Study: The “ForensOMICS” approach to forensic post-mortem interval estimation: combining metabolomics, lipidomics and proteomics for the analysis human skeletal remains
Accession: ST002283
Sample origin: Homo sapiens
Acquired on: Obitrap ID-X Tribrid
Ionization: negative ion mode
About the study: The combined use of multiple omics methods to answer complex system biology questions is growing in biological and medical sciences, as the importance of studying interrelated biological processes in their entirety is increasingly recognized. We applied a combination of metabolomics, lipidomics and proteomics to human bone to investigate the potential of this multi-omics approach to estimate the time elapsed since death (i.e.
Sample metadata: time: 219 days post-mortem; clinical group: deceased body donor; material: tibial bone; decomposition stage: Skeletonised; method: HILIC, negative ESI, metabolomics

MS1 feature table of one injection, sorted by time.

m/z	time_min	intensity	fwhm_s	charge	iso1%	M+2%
699.542	7.35	8.4e4	4	1	45	-
838.479	7.35	4.3e4	6	1	66	-
820.616	7.35	3.3e4	3	-	-	-
500.430	7.36	8.7e4	6	-	-	-
871.608	7.36	4.6e4	5	-	-	-
643.525	7.36	4.6e4	5	-	-	-
921.596	7.36	4.3e4	6	-	-	-
954.647	7.36	3.2e4	19	-	-	-
906.467	7.36	3.2e4	6	-	-	-
875.606	7.36	3.1e4	11	-	-	-
667.460	7.36	3.1e4	6	-	-	-
809.625	7.36	2.9e4	5	-	-	-
626.534	7.37	1.3e5	8	1	46	-
594.508	7.37	6.7e4	5	1	48	-
793.594	7.37	6.1e4	6	-	-	-
831.560	7.37	4.9e4	16	-	-	-
989.637	7.37	3.8e4	7	1	93	-
701.606	7.37	2.8e4	6	-	-	-
1033.758	7.37	2.8e4	5	1	51	-
814.548	7.38	4.8e4	4	1	57	-
796.508	7.38	4.1e4	6	1	61	-
814.657	7.39	7.6e4	5	1	59	-
940.645	7.39	4.3e4	6	1	62	-
584.481	7.39	4.2e4	8	-	-	-
669.544	7.39	4.2e4	6	-	-	-
694.472	7.39	3.9e4	7	1	56	-
501.433	7.39	3.1e4	6	-	-	-
563.429	7.39	2.9e4	4	-	-	-
570.463	7.40	1.4e5	5	1	46	25
778.561	7.40	1.2e5	5	1	39	-
859.650	7.40	1.1e5	5	1	52	24
597.483	7.40	9.2e4	6	-	-	-
589.427	7.40	3.7e4	5	-	-	-
690.390	7.42	3.0e4	7	-	-	-
698.578	7.42	2.8e4	6	-	-	-
605.334	7.43	5.3e4	3	-	-	-
934.644	7.43	3.1e4	6	-	-	-
571.510	7.43	3.0e4	6	-	-	-
377.242	7.44	3.5e4	6	-	-	-
801.562	7.45	1.6e5	5	1	44	-
631.524	7.45	9.7e4	6	-	-	-
657.466	7.45	5.5e4	10	-	-	-
851.596	7.45	5.5e4	5	1	72	-
560.479	7.45	4.6e4	6	-	-	-
488.321	7.45	4.1e4	57	1	35	-
470.419	7.45	2.9e4	6	-	-	-
872.559	7.46	1.6e5	6	1	54	16
843.580	7.46	1.3e5	6	1	60	-
570.508	7.46	1.1e5	5	-	-	-
682.520	7.46	6.4e4	6	-	-	-
624.519	7.46	6.3e4	12	1	55	-
967.850	7.46	6.2e4	12	1	84	28
853.765	7.46	5.6e4	6	1	73	-
841.566	7.46	4.9e4	10	1	62	-
706.542	7.46	3.5e4	8	-	-	-
770.568	7.46	3.5e4	6	-	-	-
925.804	7.46	2.9e4	8	-	-	-
707.545	7.46	2.9e4	8	-	-	-
587.498	7.46	2.9e4	5	-	-	-
561.484	7.46	2.9e4	5	-	-	-
794.545	7.46	2.8e4	6	-	-	-
898.575	7.46	1.4e5	10	1	65	-
911.568	7.46	6.3e4	5	-	-	-
966.561	7.46	6.2e4	10	-	-	-
608.523	7.46	5.9e4	15	1	54	-
940.546	7.46	5.8e4	5	1	49	-
820.563	7.46	4.4e4	10	1	76	-
1008.534	7.46	4.3e4	6	-	-	-
557.468	7.46	3.5e4	7	-	-	-
713.558	7.46	3.5e4	5	-	-	-
725.453	7.46	3.1e4	14	-	-	-
961.626	7.48	8.0e4	4	1	80	-
676.526	7.48	7.5e4	6	1	47	-
915.636	7.48	7.4e4	5	1	49	-
606.322	7.48	6.6e4	68	-	-	-
864.639	7.48	4.6e4	7	1	64	-
787.554	7.48	4.3e4	12	-	-	-
965.635	7.48	3.5e4	7	-	-	-
902.745	7.49	1.1e5	5	1	76	29
406.305	7.49	2.9e4	44	-	-	-
886.660	7.49	2.9e4	6	-	-	-
421.278	7.49	3.9e4	34	-	-	-
580.863	7.49	2.7e4	52	-	-	-
720.504	7.51	8.8e4	6	1	56	-
536.391	7.51	3.5e4	6	-	-	-
732.513	7.51	6.0e4	5	-	-	-
595.447	7.51	5.4e4	6	1	29	-
840.470	7.51	3.6e4	32	-	-	-
495.360	7.51	3.0e4	11	-	-	-
900.581	7.51	2.8e4	10	-	-	-
509.375	7.52	1.5e5	5	1	33	31
788.587	7.52	3.0e4	5	-	-	-
832.595	7.53	1.3e5	10	1	19	-
889.621	7.53	3.7e4	7	1	75	-
587.429	7.53	3.7e4	5	-	-	-
673.560	7.54	9.9e4	5	1	42	-
935.611	7.54	5.2e4	6	1	62	-
967.566	7.54	4.2e4	10	-	-	-
1034.549	7.54	3.4e4	11	-	-	-
930.611	7.54	2.7e4	4	-	-	-
